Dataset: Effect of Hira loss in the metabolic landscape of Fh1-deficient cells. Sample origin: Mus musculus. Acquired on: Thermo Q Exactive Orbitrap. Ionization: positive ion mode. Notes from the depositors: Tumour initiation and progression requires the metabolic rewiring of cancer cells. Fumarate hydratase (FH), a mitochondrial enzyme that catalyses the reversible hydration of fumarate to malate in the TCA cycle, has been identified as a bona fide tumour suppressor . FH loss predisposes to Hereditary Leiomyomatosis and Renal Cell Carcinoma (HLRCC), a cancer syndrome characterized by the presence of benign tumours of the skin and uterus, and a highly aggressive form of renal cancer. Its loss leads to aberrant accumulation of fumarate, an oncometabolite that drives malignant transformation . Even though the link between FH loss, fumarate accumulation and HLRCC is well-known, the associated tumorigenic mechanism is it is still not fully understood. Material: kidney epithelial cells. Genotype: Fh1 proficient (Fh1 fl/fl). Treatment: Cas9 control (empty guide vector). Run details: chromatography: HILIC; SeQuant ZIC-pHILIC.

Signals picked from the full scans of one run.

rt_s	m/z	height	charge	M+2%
557	258.136	2.2e6	-	-
557	296.065	8.9e5	-	-
558	386.168	8.7e5	-	-
560	165.113	9.7e5	-	-
560	451.187	5.2e5	-	-
561	702.267	1.1e6	-	-
561	287.221	9.9e5	-	-
561	305.251	5.0e5	-	-
562	340.153	1.5e6	-	-
562	684.201	4.3e5	-	-
562	86.096	4.2e5	-	-
562	229.118	4.0e5	-	-
562	477.183	3.5e5	-	-
563	157.097	5.1e5	-	-
563	336.180	4.1e5	-	-
563	532.720	3.3e5	-	-
564	213.094	2.3e6	-	-
564	92.016	1.3e6	-	-
564	422.183	3.8e5	-	-
564	117.066	3.6e5	-	-
564	226.107	3.1e5	-	-
564	149.071	2.9e5	-	-
564	199.180	2.8e5	-	-
564	212.128	2.4e5	-	-
565	213.123	7.4e5	-	-
565	217.129	7.2e5	-	-
565	212.075	6.4e5	-	-
565	233.113	5.1e5	-	-
565	298.096	4.8e5	-	-
565	375.198	3.9e5	-	-
565	187.127	3.3e5	-	-
565	106.086	3.2e5	-	-
565	235.154	3.0e5	-	-
565	213.112	2.9e5	-	-
565	336.147	2.8e5	-	-
565	130.159	2.7e5	-	-
566	321.114	2.7e6	1	9
566	365.206	6.4e5	-	-
566	82.052	6.0e5	-	-
566	113.090	5.1e5	-	-
566	332.185	4.6e5	-	-
566	96.064	4.0e5	-	-
566	578.273	3.7e5	-	-
566	128.070	3.3e5	-	-
566	174.992	3.2e5	-	-
566	136.087	3.1e5	-	-
566	349.153	3.1e5	-	-
566	102.091	3.1e5	-	-
566	261.159	2.6e5	-	-
566	445.666	2.5e5	-	-
566	145.097	2.4e5	-	-
566	401.194	2.4e5	-	-
568	90.091	2.3e6	-	-
568	212.081	1.3e6	-	-
568	501.221	1.2e6	1	-
568	239.138	1.1e6	-	-
568	241.154	9.4e5	-	-
568	123.055	7.3e5	-	-
568	171.149	6.7e5	-	-
568	156.071	6.6e5	-	-
568	401.247	5.0e5	-	-
568	384.220	4.7e5	-	-
568	195.122	4.1e5	-	-
568	275.103	3.9e5	-	-
568	286.201	3.7e5	-	-
568	125.107	3.4e5	-	-
568	158.154	3.3e5	-	-
568	109.076	3.2e5	-	-
568	216.094	3.1e5	-	-
568	205.143	3.0e5	-	-
568	414.259	2.9e5	-	-
568	685.201	2.6e5	-	-
568	554.183	2.5e5	-	-
568	126.074	2.5e5	-	-
569	212.111	7.2e5	-	-
569	312.116	5.2e5	-	-
569	121.069	3.8e5	-	-
569	447.159	3.7e5	-	-
569	439.210	2.7e5	-	-
569	370.233	2.6e5	-	-
569	183.101	2.3e5	-	-
569	405.198	2.3e5	-	-
570	391.283	3.6e5	-	-
570	193.133	3.6e5	-	-
570	129.138	3.4e5	-	-
570	212.062	3.4e5	-	-
570	190.957	3.0e5	-	-
570	331.201	2.4e5	-	-
571	130.050	2.4e6	-	-
571	212.130	4.6e5	-	-
571	128.070	4.0e5	-	-
571	141.066	3.5e5	-	-
571	664.115	3.0e5	-	-
571	190.117	2.6e5	-	-
571	245.149	2.4e5	-	-
571	212.058	2.4e5	-	-
571	218.102	2.3e5	-	-
572	88.076	1.8e6	-	-
572	382.200	1.3e6	1	-
572	86.060	1.0e6	-	-
